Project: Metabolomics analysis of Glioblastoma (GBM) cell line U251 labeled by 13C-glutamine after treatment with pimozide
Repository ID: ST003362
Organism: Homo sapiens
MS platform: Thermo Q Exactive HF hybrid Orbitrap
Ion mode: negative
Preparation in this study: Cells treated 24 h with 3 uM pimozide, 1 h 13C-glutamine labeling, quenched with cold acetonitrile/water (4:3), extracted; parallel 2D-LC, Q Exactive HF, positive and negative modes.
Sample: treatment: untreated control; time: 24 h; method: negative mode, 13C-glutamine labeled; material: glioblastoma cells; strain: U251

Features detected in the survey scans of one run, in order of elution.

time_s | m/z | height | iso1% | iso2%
467 | 101.024 | 1.7e5 | - | -
467 | 115.022 | 1.7e5 | - | -
468 | 129.019 | 2.5e5 | - | -
468 | 261.072 | 4.5e5 | - | -
468 | 136.024 | 3.7e5 | - | -
468 | 115.003 | 3.3e5 | - | -
468 | 121.029 | 2.9e5 | - | -
468 | 119.017 | 1.6e5 | - | -
468 | 254.926 | 9.9e5 | - | -
468 | 132.868 | 7.9e5 | - | -
468 | 134.865 | 7.8e5 | - | -
468 | 165.019 | 7.2e5 | 9 | -
468 | 147.030 | 4.5e5 | - | -
468 | 226.985 | 1.8e5 | - | -
468 | 270.900 | 2.9e5 | - | -
468 | 130.958 | 2.5e5 | - | -
468 | 268.941 | 2.0e5 | - | -
468 | 161.045 | 1.7e5 | - | -
468 | 208.934 | 1.3e6 | - | -
468 | 210.931 | 5.1e5 | - | -
468 | 117.019 | 4.0e5 | - | -
468 | 286.911 | 2.0e5 | - | -
468 | 131.035 | 9.0e5 | - | -
468 | 116.928 | 3.4e5 | - | -
468 | 322.913 | 2.5e5 | - | -
469 | 319.043 | 3.6e5 | - | -
470 | 218.963 | 5.7e5 | - | -
470 | 173.957 | 2.0e5 | - | -
470 | 154.947 | 3.2e5 | - | -
470 | 344.978 | 1.7e5 | - | -
470 | 114.990 | 2.4e5 | - | -
470 | 180.973 | 9.1e5 | - | -
470 | 194.988 | 8.1e5 | - | -
471 | 342.087 | 2.6e5 | 17 | -
471 | 206.967 | 6.8e5 | 3 | -
471 | 330.963 | 2.3e5 | - | -
471 | 248.960 | 5.0e5 | - | -
471 | 134.047 | 2.6e5 | - | -
471 | 274.954 | 1.7e5 | - | -
472 | 262.976 | 6.0e5 | - | -
472 | 209.004 | 2.7e5 | - | -
472 | 276.991 | 2.8e5 | - | -
473 | 128.004 | 3.6e5 | - | -
473 | 338.066 | 1.7e5 | 10 | -
473 | 243.042 | 5.6e5 | - | -
473 | 214.999 | 2.0e5 | - | -
475 | 102.957 | 2.9e5 | - | -
476 | 425.080 | 3.1e5 | - | -
478 | 191.067 | 3.2e5 | 9 | -
479 | 296.999 | 1.5e6 | 8 | 2
479 | 364.986 | 3.0e5 | - | -
480 | 312.973 | 2.0e5 | - | -
480 | 167.018 | 1.1e6 | - | -
480 | 616.162 | 8.1e5 | 22 | 12
480 | 633.127 | 5.5e5 | 24 | 14
480 | 226.985 | 3.8e5 | - | -
480 | 638.143 | 2.4e5 | 21 | 16
480 | 290.967 | 1.6e5 | - | -
480 | 195.013 | 2.5e5 | - | -
480 | 305.068 | 1.6e5 | 26 | -
483 | 186.929 | 4.4e5 | - | -
484 | 164.948 | 6.3e5 | - | -
487 | 86.008 | 1.7e5 | - | -
488 | 579.026 | 1.4e6 | 17 | 6
488 | 300.000 | 4.7e5 | 3 | -
488 | 601.008 | 2.8e5 | 17 | -
488 | 78.959 | 2.4e5 | - | -
491 | 442.016 | 2.4e5 | 15 | -
493 | 402.010 | 2.6e5 | - | -
495 | 308.978 | 3.6e5 | - | -
502 | 86.008 | 1.8e5 | - | -
503 | 360.970 | 8.5e5 | 7 | 3
504 | 368.999 | 4.7e5 | 9 | -
506 | 527.969 | 3.6e5 | - | -
509 | 132.868 | 5.1e5 | - | -
511 | 136.863 | 1.9e5 | - | -
511 | 134.865 | 5.1e5 | - | -
511 | 482.960 | 7.8e5 | - | -
515 | 264.951 | 3.2e5 | 3 | -
516 | 232.924 | 2.3e5 | - | -
516 | 213.085 | 7.4e5 | - | -
516 | 146.101 | 2.9e5 | 4 | -
520 | 115.040 | 1.6e5 | - | -
522 | 328.027 | 3.7e5 | - | -
522 | 331.113 | 2.1e5 | - | -
522 | 236.065 | 1.9e5 | - | -
522 | 222.049 | 8.2e5 | 7 | -
522 | 155.059 | 2.0e5 | - | -
522 | 93.046 | 1.8e5 | - | -
523 | 309.131 | 2.7e5 | 15 | -
523 | 388.944 | 1.7e5 | - | -
524 | 131.083 | 8.8e5 | 5 | -
524 | 241.091 | 7.9e5 | - | -
529 | 485.198 | 3.6e5 | 20 | -
529 | 323.146 | 1.9e5 | - | -
544 | 132.868 | 5.3e5 | - | -
544 | 136.863 | 2.1e5 | - | -
545 | 87.009 | 2.9e5 | - | -
545 | 134.865 | 5.5e5 | - | -
545 | 286.911 | 2.4e5 | - | -
545 | 208.934 | 1.0e6 | - | -
545 | 210.931 | 4.8e5 | - | -
546 | 61.988 | 1.1e6 | - | -
546 | 558.900 | 1.0e6 | 12 | -
546 | 618.921 | 6.4e5 | 17 | 5
546 | 567.913 | 4.2e5 | 18 | -
546 | 326.940 | 3.5e5 | - | -
546 | 559.401 | 2.2e5 | 57 | -
546 | 182.988 | 1.9e5 | - | -
546 | 283.454 | 1.7e5 | 22 | -
546 | 103.004 | 1.6e5 | - | -
546 | 195.033 | 6.7e5 | 17 | -
546 | 260.965 | 4.7e5 | 11 | 49
546 | 174.041 | 3.5e5 | - | -
546 | 477.565 | 2.0e5 | 45 | -
546 | 576.911 | 1.8e5 | 16 | -
546 | 306.076 | 6.1e5 | 12 | -
546 | 133.014 | 4.9e5 | 8 | 12
546 | 115.004 | 2.4e5 | - | -
546 | 137.028 | 2.1e5 | - | -
546 | 328.115 | 2.0e5 | 16 | -
546 | 219.033 | 1.6e5 | - | -
546 | 224.989 | 8.5e5 | - | -
546 | 165.019 | 6.8e5 | - | -
546 | 299.022 | 4.6e5 | - | -
546 | 147.030 | 4.0e5 | - | -
546 | 356.993 | 3.9e5 | 25 | 24
546 | 267.016 | 3.3e5 | 15 | -
546 | 297.026 | 3.2e5 | 19 | -
546 | 664.117 | 3.1e5 | 25 | -
546 | 231.931 | 1.9e5 | - | -
546 | 532.443 | 1.7e5 | - | -
546 | 312.095 | 1.2e6 | 12 | 3
546 | 216.088 | 1.0e6 | 10 | -
546 | 227.985 | 3.3e5 | - | -
546 | 134.047 | 2.8e5 | - | -
546 | 175.061 | 2.8e5 | 5 | -
546 | 129.019 | 2.6e5 | - | -
546 | 244.996 | 2.5e5 | - | -
546 | 161.046 | 2.4e5 | - | -
546 | 173.045 | 1.9e5 | - | -
546 | 326.110 | 1.8e5 | 17 | -
546 | 119.035 | 1.7e5 | - | -
547 | 117.019 | 4.4e5 | 3 | -
547 | 329.085 | 3.1e5 | 15 | -
547 | 68.996 | 1.7e5 | - | -
547 | 117.056 | 4.4e5 | 7 | -
548 | 652.171 | 2.1e5 | 29 | 16
548 | 282.084 | 1.1e6 | 11 | -
548 | 267.073 | 6.6e5 | 12 | 2
550 | 328.114 | 1.8e5 | 16 | -
552 | 132.868 | 5.0e5 | - | -
559 | 292.070 | 9.9e5 | 12 | 32
561 | 481.976 | 3.8e5 | - | -
561 | 245.114 | 1.9e5 | - | -
562 | 190.018 | 2.3e5 | - | -
563 | 260.059 | 3.5e5 | - | -
563 | 232.924 | 2.6e5 | - | -
563 | 248.033 | 1.7e5 | - | -
563 | 172.958 | 1.5e6 | - | -
563 | 232.059 | 1.4e6 | - | -
563 | 147.045 | 4.4e5 | 10 | -
563 | 338.036 | 4.0e5 | - | -
563 | 246.074 | 3.2e5 | - | -
563 | 154.947 | 2.6e5 | - | -
564 | 195.013 | 5.9e5 | 8 | -
564 | 142.982 | 4.9e5 | - | -
564 | 96.976 | 2.6e5 | - | -
564 | 156.998 | 1.8e5 | - | -
565 | 145.051 | 3.1e5 | - | -
567 | 309.112 | 2.1e5 | - | -
571 | 131.035 | 1.5e6 | 6 | -
577 | 288.908 | 1.9e5 | - | -
578 | 191.082 | 2.3e5 | 12 | -
580 | 208.934 | 1.0e6 | - | -
580 | 286.911 | 3.1e5 | - | -
584 | 277.059 | 3.8e5 | 12 | 32
590 | 210.931 | 6.1e5 | - | -
596 | 278.114 | 2.0e5 | - | -
596 | 170.014 | 1.6e5 | - | -
599 | 150.007 | 4.2e5 | - | -
600 | 306.957 | 2.4e5 | - | -
600 | 212.927 | 1.6e5 | - | -
601 | 131.035 | 3.2e5 | - | -
602 | 302.966 | 6.1e5 | - | -
602 | 304.962 | 5.1e5 | 19 | -
602 | 151.004 | 4.6e5 | - | -
602 | 157.872 | 1.8e5 | - | -
602 | 221.028 | 1.8e5 | - | -
602 | 246.990 | 1.6e5 | - | -
602 | 155.874 | 2.5e5 | - | -
603 | 230.976 | 1.8e5 | - | -
604 | 392.068 | 6.6e5 | 20 | 29
605 | 155.002 | 7.3e5 | - | -
605 | 61.017 | 2.1e5 | - | -
605 | 286.090 | 1.2e6 | 11 | -
605 | 350.107 | 1.1e6 | 17 | -
605 | 281.098 | 7.7e5 | 12 | -
605 | 146.082 | 7.0e5 | 4 | -
605 | 300.106 | 4.8e5 | 14 | -
605 | 408.078 | 3.5e5 | - | -
605 | 370.135 | 3.4e5 | 28 | -
605 | 302.064 | 1.7e5 | - | -
605 | 459.195 | 1.2e6 | 23 | -
605 | 74.913 | 2.7e5 | - | -
606 | 88.040 | 3.7e5 | - | -
606 | 388.142 | 2.7e5 | - | -
607 | 428.084 | 1.8e5 | - | -
607 | 60.016 | 3.9e5 | - | -
607 | 349.114 | 3.9e5 | - | -
607 | 521.982 | 2.4e5 | - | -
609 | 394.064 | 1.6e5 | - | -
609 | 392.068 | 5.9e5 | - | -
614 | 204.087 | 2.6e5 | - | -
631 | 144.978 | 4.1e5 | - | -
631 | 98.972 | 1.4e6 | - | -
631 | 176.039 | 4.5e5 | - | -
632 | 145.051 | 7.7e5 | - | -
645 | 187.061 | 1.8e5 | - | -
647 | 157.050 | 2.1e5 | 6 | -
649 | 230.976 | 2.6e5 | - | -
649 | 259.130 | 2.2e5 | 13 | -
649 | 229.980 | 1.8e5 | - | -
649 | 358.989 | 1.8e5 | 22 | -
649 | 204.086 | 5.3e5 | 7 | -
649 | 356.993 | 3.0e5 | 25 | -
649 | 271.069 | 2.7e5 | 16 | -
650 | 248.986 | 3.2e5 | - | -
651 | 332.058 | 3.1e5 | 13 | 37
651 | 342.087 | 2.3e5 | 17 | -
652 | 170.014 | 2.0e5 | - | -
654 | 181.051 | 3.0e5 | - | -
654 | 172.009 | 2.0e5 | - | -
656 | 211.040 | 6.1e5 | - | -
656 | 304.962 | 5.7e5 | - | -
656 | 212.927 | 1.8e5 | - | -
657 | 302.966 | 6.2e5 | 19 | -
657 | 306.957 | 2.7e5 | - | -
657 | 288.908 | 2.1e5 | - | -
659 | 210.931 | 6.6e5 | - | -
660 | 221.028 | 2.2e5 | - | -
663 | 286.912 | 3.6e5 | - | -
664 | 259.130 | 2.4e5 | - | -
671 | 215.092 | 3.2e5 | 12 | -
676 | 129.056 | 1.3e6 | 8 | -
688 | 189.077 | 2.8e5 | 9 | -
690 | 174.956 | 8.4e5 | - | -
691 | 217.003 | 4.8e5 | - | -
691 | 208.934 | 1.1e6 | - | -
698 | 72.993 | 3.1e5 | - | -
712 | 201.077 | 2.5e5 | 10 | -
712 | 157.087 | 2.5e5 | 11 | -
713 | 129.056 | 1.3e6 | 7 | -
713 | 157.872 | 2.7e5 | - | -
717 | 218.103 | 3.4e5 | - | -
727 | 155.874 | 3.6e5 | - | -
727 | 218.103 | 4.8e5 | - | -
729 | 134.865 | 5.8e5 | - | -
729 | 159.066 | 6.7e5 | 8 | -
730 | 132.868 | 5.9e5 | - | -
730 | 171.066 | 2.0e5 | 7 | -
730 | 136.863 | 2.2e5 | - | -
735 | 298.027 | 2.3e5 | - | -
735 | 195.013 | 9.2e5 | - | -
736 | 150.007 | 5.9e5 | - | -
736 | 193.017 | 9.9e5 | 6 | -
736 | 224.989 | 7.7e5 | - | -
736 | 279.016 | 6.5e5 | 17 | 6
736 | 227.985 | 4.3e5 | - | -
736 | 207.033 | 2.5e5 | - | -
736 | 235.044 | 1.7e5 | 8 | -
736 | 207.049 | 1.0e6 | 9 | -
736 | 187.043 | 7.4e5 | 8 | -
736 | 339.053 | 4.1e5 | 21 | -
736 | 96.976 | 3.2e5 | - | -
736 | 337.057 | 2.0e5 | - | -
736 | 168.018 | 1.8e5 | - | -
736 | 297.026 | 1.4e6 | - | -
736 | 356.993 | 1.1e6 | 22 | -
736 | 267.016 | 6.1e5 | 15 | -
736 | 148.011 | 3.2e5 | - | -
736 | 244.995 | 3.0e5 | - | -
736 | 397.024 | 2.3e5 | - | -
737 | 228.980 | 1.6e6 | - | -
737 | 300.023 | 4.1e5 | - | -
737 | 269.011 | 2.3e5 | - | -
737 | 246.990 | 2.2e5 | - | -
741 | 157.872 | 2.2e5 | - | -
741 | 221.028 | 1.9e5 | 13 | -
741 | 286.911 | 1.9e5 | - | -
742 | 155.874 | 3.0e5 | - | -
742 | 208.934 | 7.9e5 | - | -
742 | 210.931 | 4.4e5 | - | -
745 | 356.993 | 9.6e5 | - | -
745 | 358.989 | 3.4e5 | 22 | -
745 | 301.017 | 3.6e5 | - | -
745 | 262.962 | 2.5e5 | - | -
745 | 147.029 | 2.2e5 | - | -
745 | 357.994 | 2.2e5 | - | -
745 | 397.025 | 2.0e5 | - | -
746 | 191.020 | 3.6e5 | 7 | -
746 | 260.965 | 3.9e5 | - | -
751 | 337.057 | 1.8e5 | - | -
752 | 339.053 | 4.6e5 | - | -
754 | 60.016 | 4.5e5 | - | -
754 | 61.017 | 2.4e5 | - | -
754 | 105.960 | 1.6e5 | - | -
755 | 144.991 | 1.9e5 | - | -
755 | 157.872 | 3.2e5 | - | -
755 | 248.973 | 4.4e5 | - | -
756 | 211.041 | 4.1e5 | - | -
756 | 155.874 | 4.1e5 | - | -
757 | 170.833 | 1.7e5 | - | -
761 | 75.009 | 4.8e5 | - | -
762 | 86.008 | 1.9e5 | - | -
772 | 252.087 | 1.2e6 | 12 | -
773 | 184.985 | 2.2e5 | - | -
774 | 96.960 | 3.1e5 | - | -
774 | 215.092 | 2.7e5 | - | -
774 | 182.988 | 4.4e5 | - | -
774 | 187.861 | 2.5e5 | - | -
777 | 197.808 | 2.2e5 | - | -
777 | 210.877 | 2.1e5 | - | -
778 | 195.811 | 1.8e5 | - | -
778 | 204.944 | 3.0e5 | - | -
781 | 159.066 | 4.0e5 | 9 | -
783 | 233.048 | 2.6e5 | - | -
789 | 187.061 | 1.7e5 | - | -
792 | 166.833 | 2.1e5 | - | -
794 | 158.847 | 4.0e5 | - | -
796 | 185.082 | 1.7e5 | - | -
797 | 186.114 | 1.1e6 | - | -
798 | 254.049 | 2.3e5 | - | -
803 | 215.092 | 1.8e5 | 14 | -
808 | 115.076 | 1.1e6 | 7 | -
810 | 210.049 | 1.6e5 | 9 | -
813 | 91.004 | 1.0e6 | - | -
814 | 182.009 | 3.4e5 | - | -
815 | 243.087 | 3.3e5 | 13 | -
819 | 202.108 | 2.6e5 | 9 | -
826 | 202.108 | 2.8e5 | 10 | -
826 | 261.070 | 2.4e5 | 15 | -
828 | 183.066 | 6.1e5 | 10 | -
828 | 154.015 | 1.6e5 | 4 | -
833 | 171.066 | 2.1e5 | - | -
836 | 455.124 | 1.7e5 | 19 | -
841 | 146.939 | 2.2e5 | - | -
844 | 179.035 | 3.3e5 | 10 | -
844 | 257.819 | 3.8e5 | - | -
845 | 190.928 | 4.4e5 | - | -
846 | 255.822 | 4.0e5 | - | -
848 | 487.305 | 1.7e5 | 25 | 34
854 | 119.053 | 2.1e5 | - | -
857 | 173.082 | 5.4e5 | 9 | -
858 | 171.066 | 7.8e5 | 9 | -
863 | 134.865 | 7.9e5 | - | -
863 | 132.868 | 7.6e5 | - | -
864 | 136.863 | 2.8e5 | - | -
867 | 236.092 | 3.0e5 | 14 | -
876 | 207.066 | 2.4e5 | 12 | -
884 | 178.978 | 3.5e5 | - | -
887 | 259.001 | 2.2e5 | - | -
888 | 200.129 | 3.5e5 | 10 | -
891 | 182.009 | 5.8e5 | - | -
893 | 173.082 | 7.3e5 | - | -
893 | 261.134 | 2.0e5 | 13 | -
895 | 199.097 | 2.0e5 | - | -
895 | 573.271 | 2.2e5 | 30 | -
898 | 353.049 | 9.6e5 | 22 | 4
906 | 525.118 | 4.4e5 | - | -
913 | 121.029 | 4.3e5 | 8 | -
917 | 237.077 | 1.3e6 | 12 | 2
924 | 173.082 | 1.6e5 | - | -
926 | 209.079 | 2.0e5 | 10 | -
927 | 255.087 | 2.7e5 | - | -
930 | 249.032 | 4.6e5 | - | -
935 | 162.839 | 7.3e5 | - | -
935 | 171.103 | 3.0e5 | - | -
935 | 93.034 | 1.8e5 | - | -
935 | 237.076 | 2.5e5 | - | -
935 | 164.836 | 2.2e5 | - | -
936 | 160.842 | 7.6e5 | - | -
936 | 256.155 | 2.6e5 | 15 | -
937 | 145.087 | 4.1e5 | - | -
939 | 227.092 | 5.9e5 | 12 | -
939 | 221.082 | 1.8e5 | 14 | -
942 | 173.082 | 2.9e5 | - | -
943 | 185.082 | 3.0e5 | 9 | -
944 | 231.123 | 1.6e5 | 13 | -
944 | 138.020 | 3.4e5 | - | -
947 | 166.015 | 6.6e5 | 11 | -
947 | 237.077 | 3.2e5 | 13 | -
947 | 288.127 | 1.8e5 | 25 | -
947 | 213.056 | 2.3e5 | 13 | -
950 | 173.118 | 1.7e5 | - | -
952 | 257.103 | 1.6e5 | 15 | -
953 | 273.016 | 1.6e5 | - | -
955 | 291.007 | 4.4e5 | - | -
955 | 276.991 | 3.8e5 | - | -
962 | 243.123 | 2.5e5 | 13 | -
